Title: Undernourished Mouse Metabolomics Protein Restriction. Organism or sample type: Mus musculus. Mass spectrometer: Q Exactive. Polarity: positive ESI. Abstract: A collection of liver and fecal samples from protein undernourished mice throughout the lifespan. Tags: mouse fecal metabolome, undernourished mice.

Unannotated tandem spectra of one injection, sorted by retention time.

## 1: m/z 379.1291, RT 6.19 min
Mass	RelativeIntensity
55.020	2
79.057	3
107.052	23
121.069	2
123.011	3
141.023	3
147.049	7
149.101	1
153.023	11
165.023	100
183.034	24
191.040	3
223.203	2
236.105	1
273.084	31
285.084	71
302.903	1
379.130	2

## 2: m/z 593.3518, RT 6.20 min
Mass	RelativeIntensity
96.084	2
120.084	4
121.092	2
124.079	20
134.100	1
136.080	4
136.116	2
138.096	6
162.096	2
164.075	5
166.091	1
180.107	100
285.168	2
303.179	52
343.175	5
344.183	6
468.263	7
593.350	2

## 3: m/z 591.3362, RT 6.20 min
Mass	RelativeIntensity
122.064	2
124.080	3
136.080	17
164.076	17
180.107	23
211.130	6
225.145	5
269.136	2
283.152	4
299.147	2
299.184	2
301.163	6
303.179	5
343.175	100
344.182	2
466.247	5
467.254	2
591.335	39

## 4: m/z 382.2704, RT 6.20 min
Mass	RelativeIntensity
107.052	83
108.056	37
109.105	6
139.043	12
149.101	10
163.044	6
165.096	76
177.097	7
181.056	20
182.059	14
203.113	17
276.104	11
283.179	15
287.101	14
288.103	35
301.189	40
319.200	100
319.234	8

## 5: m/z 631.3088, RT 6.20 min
Mass	RelativeIntensity
53.954	3
283.011	4
329.136	32
341.136	35
367.431	5
631.308	100

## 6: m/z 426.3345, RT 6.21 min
Mass	RelativeIntensity
81.072	9
93.073	8
95.088	8
105.073	11
107.089	12
119.089	11
133.105	11
145.106	13
147.121	11
159.122	12
161.137	7
185.138	7
199.154	9
213.170	11
245.160	6
337.262	6
355.274	100
373.285	75

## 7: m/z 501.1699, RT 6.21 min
Mass	RelativeIntensity
79.057	4
107.052	100
109.032	10
123.048	5
139.044	5
151.044	11
165.023	15
177.024	19
191.040	5
195.035	23
243.072	4
255.073	6
259.068	6
271.068	9
301.079	9
313.080	23
395.124	30
407.124	46

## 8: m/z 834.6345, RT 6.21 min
Mass	RelativeIntensity
81.073	6
93.073	6
95.088	10
105.073	9
107.089	6
119.089	7
133.105	8
145.106	10
147.122	7
159.122	9
185.138	6
199.154	6
213.170	10
245.161	7
355.274	100
373.285	83
391.297	9
426.334	29

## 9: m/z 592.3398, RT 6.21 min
Mass	RelativeIntensity
120.084	5
124.079	23
136.080	17
138.096	4
164.076	20
165.079	3
180.107	100
211.129	5
212.134	3
225.145	5
283.152	3
285.168	4
303.180	51
343.175	65
344.179	44
467.253	5
468.262	11
592.339	31

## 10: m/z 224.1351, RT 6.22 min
Mass	RelativeIntensity
58.067	13
60.083	8
79.057	23
91.057	18
93.073	63
95.052	5
97.972	3
103.058	3
105.048	4
113.967	10
119.053	7
121.068	23
141.963	4
155.979	3
159.974	6
165.060	38
200.979	4
224.135	100

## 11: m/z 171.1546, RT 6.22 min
Mass	RelativeIntensity
55.056	17
64.019	3
72.047	100
83.088	29
89.074	86
111.048	3
125.101	3
171.154	85

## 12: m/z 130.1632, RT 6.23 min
Mass	RelativeIntensity
57.072	8
74.026	6
74.099	10
78.001	5
84.084	2
85.068	2
86.009	2
87.007	19
88.115	45
113.967	6
130.163	100

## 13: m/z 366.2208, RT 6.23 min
Mass	RelativeIntensity
69.072	13
75.029	92
81.072	12
92.056	35
109.069	8
111.120	7
121.068	10
137.064	54
139.116	15
149.101	20
163.080	19
177.096	100
189.097	11
191.113	9
230.164	18
257.161	11
318.218	6
366.220	45

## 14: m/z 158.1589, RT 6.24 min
Mass	RelativeIntensity
55.936	7
56.052	4
57.072	24
69.072	2
72.939	2
86.099	6
95.088	2
102.095	44
112.116	12
128.955	6
158.159	100

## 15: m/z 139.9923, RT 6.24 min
Mass	RelativeIntensity
51.929	4
55.031	5
57.937	25
58.067	14
69.072	6
83.063	8
98.899	5
116.976	100
117.158	5
132.059	6

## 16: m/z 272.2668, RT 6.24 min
Mass	RelativeIntensity
55.056	11
56.051	14
57.072	7
67.056	13
69.072	10
79.057	6
81.072	7
82.068	4
83.052	2
83.088	7
93.073	5
95.088	7
96.084	2
111.048	3
121.105	3
224.244	11
236.244	7
254.255	100

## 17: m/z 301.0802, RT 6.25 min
Mass	RelativeIntensity
65.041	5
81.072	3
91.057	3
107.052	3
109.105	3
125.101	3
137.100	9
149.101	5
165.096	36
167.039	3
177.097	3
203.112	8
209.051	5
258.060	6
259.070	3
283.178	9
286.055	4
301.080	100

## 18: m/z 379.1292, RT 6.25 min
Mass	RelativeIntensity
89.913	2
90.899	2
107.052	100
135.048	3
139.043	24
163.044	20
165.023	4
169.055	6
181.055	37
184.195	3
193.056	4
275.100	13
287.100	37

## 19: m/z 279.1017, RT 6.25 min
Mass	RelativeIntensity
55.056	2
67.056	3
91.057	2
92.052	5
105.073	4
108.048	6
117.073	3
124.091	8
129.074	2
149.028	37
156.016	2
173.057	7
201.053	24
204.050	8
219.064	37
234.143	2
244.875	2
279.102	100

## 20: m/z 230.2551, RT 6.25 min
Mass	RelativeIntensity
57.072	9
58.067	86
59.006	2
62.062	11
71.088	3
86.029	2
109.104	3
118.952	2
120.969	3
121.976	4
165.967	4
195.144	2
212.243	4
227.070	2
230.255	100

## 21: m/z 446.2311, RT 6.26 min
Mass	RelativeIntensity
55.056	6
69.036	33
81.072	6
83.052	11
85.031	6
91.057	7
93.073	7
105.074	7
107.089	16
111.047	9
119.089	100
129.058	14
133.069	28
135.084	11
147.069	29
149.064	9
295.126	8
429.204	7

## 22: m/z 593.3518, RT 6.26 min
Mass	RelativeIntensity
96.084	2
120.084	4
121.092	3
124.080	21
136.080	5
136.116	2
138.096	6
162.096	2
164.076	5
180.107	100
211.130	3
225.146	1
285.169	5
303.179	47
343.176	10
344.183	14
468.263	7
593.349	9

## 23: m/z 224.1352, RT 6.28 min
Mass	RelativeIntensity
56.944	3
58.067	13
60.083	6
77.041	3
79.057	24
91.057	19
93.073	67
95.052	6
103.057	3
113.967	14
119.053	8
121.069	23
141.962	7
155.980	5
159.974	8
165.060	40
200.979	3
224.135	100

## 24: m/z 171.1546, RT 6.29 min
Mass	RelativeIntensity
55.056	23
72.047	100
83.088	32
85.103	3
89.074	78
89.943	4
100.115	6
171.154	93

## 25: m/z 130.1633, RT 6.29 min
Mass	RelativeIntensity
57.072	7
63.051	1
74.026	7
74.099	12
78.001	5
84.083	3
85.068	2
86.099	2
87.007	18
88.115	45
91.894	1
96.012	2
102.095	2
113.967	5
119.851	1
130.163	100

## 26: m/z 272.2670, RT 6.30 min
Mass	RelativeIntensity
55.056	11
56.051	15
57.072	6
67.056	11
69.072	9
79.057	6
81.072	7
82.068	5
83.088	7
93.073	6
95.089	8
97.104	3
109.104	3
121.105	2
183.180	3
224.244	12
236.245	7
254.256	100

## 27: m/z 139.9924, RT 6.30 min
Mass	RelativeIntensity
57.937	30
58.067	23
91.057	5
116.976	100

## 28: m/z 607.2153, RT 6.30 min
Mass	RelativeIntensity
95.052	5
107.052	100
109.032	13
123.048	5
139.043	7
151.043	11
165.023	30
177.024	18
183.034	6
185.103	5
195.035	28
213.097	26
271.069	12
301.080	12
313.080	23
395.124	13
407.124	37
501.168	8

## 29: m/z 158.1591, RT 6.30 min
Mass	RelativeIntensity
55.936	9
56.051	9
56.944	3
57.072	20
58.954	3
67.056	4
69.072	7
70.067	5
86.099	9
95.088	8
102.095	46
112.115	20
125.964	4
128.955	6
158.159	100

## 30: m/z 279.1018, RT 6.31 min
Mass	RelativeIntensity
57.072	2
67.056	5
81.072	4
91.057	2
92.052	8
95.063	2
95.088	4
108.048	6
121.032	2
124.091	11
149.028	37
156.017	4
173.057	6
191.092	2
201.053	31
204.051	8
219.064	43
279.102	100

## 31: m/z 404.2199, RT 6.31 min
Mass	RelativeIntensity
55.056	3
57.036	4
61.031	2
69.036	12
79.057	3
81.036	2
83.052	5
85.031	3
91.057	2
93.073	20
105.073	100
111.047	4
119.053	3
121.069	40
129.059	6
147.070	4
267.130	4
387.193	3

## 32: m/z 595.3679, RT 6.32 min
Mass	RelativeIntensity
55.056	2
83.088	3
108.888	1
120.084	3
121.092	2
124.080	10
136.116	2
138.096	7
162.096	2
166.092	2
180.107	100
281.029	2
303.180	31
305.195	4
344.180	2
345.188	5
470.277	2
595.365	4

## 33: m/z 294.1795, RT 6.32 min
Mass	RelativeIntensity
83.051	8
93.073	8
139.080	6
151.080	6
165.096	21
175.080	8
189.096	22
189.132	10
202.105	6
203.113	17
213.134	11
215.114	15
217.129	12
226.106	11
231.145	65
241.129	20
259.140	63
277.152	100

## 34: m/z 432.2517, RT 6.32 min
Mass	RelativeIntensity
57.036	2
69.036	7
79.056	2
81.072	3
83.052	2
85.031	2
93.073	11
95.052	2
95.089	3
105.073	100
107.089	2
109.105	2
119.053	3
121.068	26
129.058	4
147.070	4
267.131	5
387.193	9

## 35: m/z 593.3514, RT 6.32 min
Mass	RelativeIntensity
55.056	6
124.080	8
136.080	10
164.076	17
180.107	37
211.129	12
212.137	6
225.146	9
271.152	11
285.168	40
303.181	16
343.175	51
344.182	93
345.185	7
468.263	11
469.274	8
503.862	6
593.351	100

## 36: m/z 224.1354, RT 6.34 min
Mass	RelativeIntensity
56.944	4
58.067	14
60.083	9
79.057	23
91.057	19
93.073	73
95.052	4
97.972	4
105.048	4
113.967	15
119.053	9
121.069	22
141.963	7
155.980	4
159.974	6
165.060	40
200.979	4
224.135	100

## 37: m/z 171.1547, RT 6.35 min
Mass	RelativeIntensity
55.056	20
69.072	3
72.047	93
83.088	27
89.074	79
100.115	4
171.154	100

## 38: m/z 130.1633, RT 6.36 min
Mass	RelativeIntensity
53.059	1
57.072	7
62.986	1
64.015	1
74.026	10
74.099	11
78.001	5
84.083	4
86.099	2
87.007	23
88.115	48
113.967	5
130.163	100

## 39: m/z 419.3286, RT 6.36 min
Mass	RelativeIntensity
57.072	55
71.088	100
85.104	47
89.879	7
149.028	99
321.252	7
397.667	8

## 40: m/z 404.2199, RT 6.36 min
Mass	RelativeIntensity
55.056	2
57.035	3
69.036	15
79.057	2
81.036	2
83.052	5
85.031	5
91.057	3
93.073	18
99.047	2
105.073	100
111.047	3
119.053	2
121.068	38
129.058	5
147.070	5
267.131	4
387.190	4

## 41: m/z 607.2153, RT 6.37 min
Mass	RelativeIntensity
91.057	6
107.052	100
109.032	8
151.044	9
165.023	33
177.024	23
183.034	6
195.034	22
213.097	21
255.072	6
271.068	11
301.079	13
313.079	23
365.112	8
377.116	6
395.125	19
407.124	38
471.156	6

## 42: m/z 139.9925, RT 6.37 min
Mass	RelativeIntensity
57.937	29
58.067	17
60.041	4
69.072	5
70.067	4
83.063	8
106.068	8
116.976	100

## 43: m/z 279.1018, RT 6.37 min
Mass	RelativeIntensity
57.072	3
67.056	3
81.072	4
91.057	3
92.052	6
95.088	3
106.069	2
108.047	6
117.074	2
121.032	2
124.091	8
149.028	45
173.057	5
201.053	25
204.050	6
213.119	2
219.064	35
279.102	100

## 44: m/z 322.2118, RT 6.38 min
Mass	RelativeIntensity
67.056	4
135.084	12
151.080	27
163.080	4
173.101	5
181.955	3
191.112	100
203.258	3
305.184	27

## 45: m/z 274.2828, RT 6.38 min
Mass	RelativeIntensity
55.056	12
57.072	14
60.046	100
61.028	5
61.917	5
67.056	17
69.072	17
70.067	13
81.072	16
83.088	9
95.088	31
97.104	6
109.105	10
212.244	6
226.260	11
238.260	6
256.271	83
274.282	90

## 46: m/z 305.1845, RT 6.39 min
Mass	RelativeIntensity
55.056	6
60.046	6
81.073	6
93.073	9
95.089	8
123.084	9
135.085	15
149.101	7
151.080	100
173.101	7
175.081	6
177.097	23
189.097	28
191.113	53
259.176	9
269.161	13
287.173	23
305.183	12

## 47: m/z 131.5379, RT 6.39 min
Mass	RelativeIntensity
60.047	1
69.072	6
72.083	1
79.001	4
86.099	100
88.007	52
97.013	22
106.018	1
111.024	1
115.968	9
116.976	4

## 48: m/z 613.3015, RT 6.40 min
Mass	RelativeIntensity
81.072	12
105.073	12
119.089	12
126.026	72
133.105	9
157.106	12
159.122	13
185.138	10
199.154	13
209.139	22
213.170	12
227.150	16
319.251	20
337.263	27
462.281	100
480.292	65
498.303	39
516.315	16

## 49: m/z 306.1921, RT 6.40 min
Mass	RelativeIntensity
95.088	5
107.053	3
109.104	3
122.076	6
123.084	9
126.108	9
137.100	4
150.072	16
151.080	100
152.088	3
162.072	11
164.089	4
178.068	3
191.113	14
255.146	4
270.169	7
288.181	11
306.192	57

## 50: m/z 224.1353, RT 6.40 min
Mass	RelativeIntensity
56.944	3
58.067	16
60.083	9
79.057	23
91.057	17
93.073	68
95.052	4
97.972	3
103.058	3
105.048	4
113.967	17
119.053	9
121.069	23
141.963	9
159.974	7
165.060	39
200.979	4
224.135	100

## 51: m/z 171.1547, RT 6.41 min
Mass	RelativeIntensity
55.056	21
55.058	3
69.072	3
72.047	100
83.088	24
89.074	88
171.154	94

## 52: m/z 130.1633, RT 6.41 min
Mass	RelativeIntensity
57.072	6
72.082	1
74.026	7
74.099	9
78.001	4
84.083	3
85.067	2
86.099	2
86.972	1
87.007	21
88.042	1
88.115	46
113.967	3
130.163	100

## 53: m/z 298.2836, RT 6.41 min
Mass	RelativeIntensity
55.056	15
56.051	17
58.031	3
67.056	14
69.072	12
79.057	6
81.072	14
82.068	7
83.088	5
91.057	3
93.073	7
95.088	10
107.089	4
109.105	6
121.105	3
250.260	8
262.260	5
280.272	100

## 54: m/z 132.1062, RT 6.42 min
Mass	RelativeIntensity
59.932	1
69.072	6
86.099	100
88.007	32
89.005	21
97.013	17
98.001	1
98.010	9
100.854	1
115.968	6
116.976	2
117.963	3
118.971	1
132.106	4

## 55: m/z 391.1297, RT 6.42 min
Mass	RelativeIntensity
72.876	2
81.072	3
82.926	3
82.999	2
91.056	2
107.089	3
116.135	2
121.032	11
149.028	4
186.792	3
242.066	3
359.102	11
373.047	3
373.334	3
391.129	100

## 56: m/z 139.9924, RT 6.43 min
Mass	RelativeIntensity
57.937	28
58.067	15
74.885	6
104.026	7
111.896	6
116.976	100
122.878	5
135.180	6

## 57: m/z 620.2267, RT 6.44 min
Mass	RelativeIntensity
393.353	6
487.173	7
502.194	15
520.521	7
561.211	34
605.204	6
620.228	100

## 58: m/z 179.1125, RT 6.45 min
Mass	RelativeIntensity
57.035	100
91.057	6
105.073	7
107.089	5
119.053	5
137.100	6
140.936	5
151.080	30
179.112	75

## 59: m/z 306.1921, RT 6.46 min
Mass	RelativeIntensity
95.088	5
107.052	3
122.076	6
123.084	8
126.108	8
135.085	3
137.100	3
150.072	17
151.080	100
162.073	13
164.088	4
178.068	3
189.097	3
191.112	15
255.146	3
270.169	5
288.180	11
306.192	58

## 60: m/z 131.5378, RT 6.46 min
Mass	RelativeIntensity
69.072	6
71.900	1
79.001	6
86.099	100
88.007	71
89.118	3
97.013	27
106.018	1
111.024	1
115.968	10
116.976	3

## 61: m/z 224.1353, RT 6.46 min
Mass	RelativeIntensity
58.067	16
60.083	9
72.939	4
79.057	24
91.057	18
93.073	75
95.052	5
97.972	4
105.048	4
113.967	16
119.053	7
121.068	24
131.979	4
141.963	8
155.979	5
159.974	11
165.060	37
224.135	100

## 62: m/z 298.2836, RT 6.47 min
Mass	RelativeIntensity
55.056	15
56.051	10
60.046	4
67.056	14
69.072	12
79.057	9
81.072	12
82.068	5
83.088	7
86.063	4
93.073	5
95.088	12
107.089	5
109.105	7
119.089	4
250.261	6
262.260	5
280.272	100

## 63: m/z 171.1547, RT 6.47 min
Mass	RelativeIntensity
55.056	29
69.072	3
72.047	97
83.088	25
89.074	92
111.083	5
139.988	3
148.982	4
171.154	100

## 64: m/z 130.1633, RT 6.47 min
Mass	RelativeIntensity
53.984	1
57.072	10
74.026	8
74.099	9
75.048	2
78.001	9
78.005	1
78.059	1
84.047	2
84.084	2
87.007	24
88.115	51
113.967	7
130.163	100

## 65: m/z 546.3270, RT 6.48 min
Mass	RelativeIntensity
55.056	7
93.073	7
95.088	13
97.104	8
105.073	9
107.089	8
109.105	8
119.089	7
133.106	8
145.106	11
159.121	14
173.138	7
225.170	7
269.198	10
395.307	36
413.317	100
431.331	7
466.366	57

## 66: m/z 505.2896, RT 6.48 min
Mass	RelativeIntensity
58.997	21
67.056	37
76.024	100
79.057	34
81.072	28
91.057	56
93.073	32
95.089	21
105.073	26
116.020	55
117.074	33
119.089	22
129.074	22
131.090	23
143.090	17
144.016	31
162.027	99
179.054	88

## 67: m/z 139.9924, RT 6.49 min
Mass	RelativeIntensity
57.937	28
58.067	22
70.067	7
83.063	8
116.975	100

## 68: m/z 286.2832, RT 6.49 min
Mass	RelativeIntensity
55.056	9
56.051	14
57.072	7
60.046	3
67.056	10
69.072	9
71.088	3
79.057	5
81.072	9
82.068	5
83.088	8
93.073	4
95.088	7
97.104	4
109.104	3
238.261	11
250.260	8
268.272	100

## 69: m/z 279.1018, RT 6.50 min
Mass	RelativeIntensity
67.056	7
81.072	9
91.057	5
92.052	5
95.052	2
95.088	7
105.073	3
108.048	8
124.091	7
137.136	3
149.028	38
156.016	7
173.056	5
201.053	29
204.050	10
219.064	34
255.065	2
279.102	100

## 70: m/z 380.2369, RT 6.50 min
Mass	RelativeIntensity
69.072	22
75.029	65
81.072	5
92.056	20
93.073	5
95.088	10
111.120	10
123.084	11
139.116	9
151.080	100
177.096	7
182.160	5
191.113	35
230.164	48
242.165	7
271.177	9
289.189	7
380.240	24

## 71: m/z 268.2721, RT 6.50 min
Mass	RelativeIntensity
55.056	14
56.051	17
57.072	4
67.056	11
69.072	10
70.960	5
79.057	8
81.072	8
83.088	10
143.148	5
238.260	15
250.261	8
268.272	100

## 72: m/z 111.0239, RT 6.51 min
Mass	RelativeIntensity
50.036	2
55.056	4
57.937	4
69.072	3
70.067	13
74.023	3
79.001	4
81.084	3
83.063	4
88.007	100
93.047	3
97.013	50

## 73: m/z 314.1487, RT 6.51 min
Mass	RelativeIntensity
184.118	9
212.113	14
268.105	100
286.116	11
314.146	2

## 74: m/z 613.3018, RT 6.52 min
Mass	RelativeIntensity
95.088	13
105.073	15
107.089	12
119.089	14
126.026	81
157.106	14
159.121	12
199.154	15
208.070	15
209.138	28
227.150	20
227.186	13
319.251	19
337.262	30
462.281	100
480.292	54
498.303	44
516.316	16
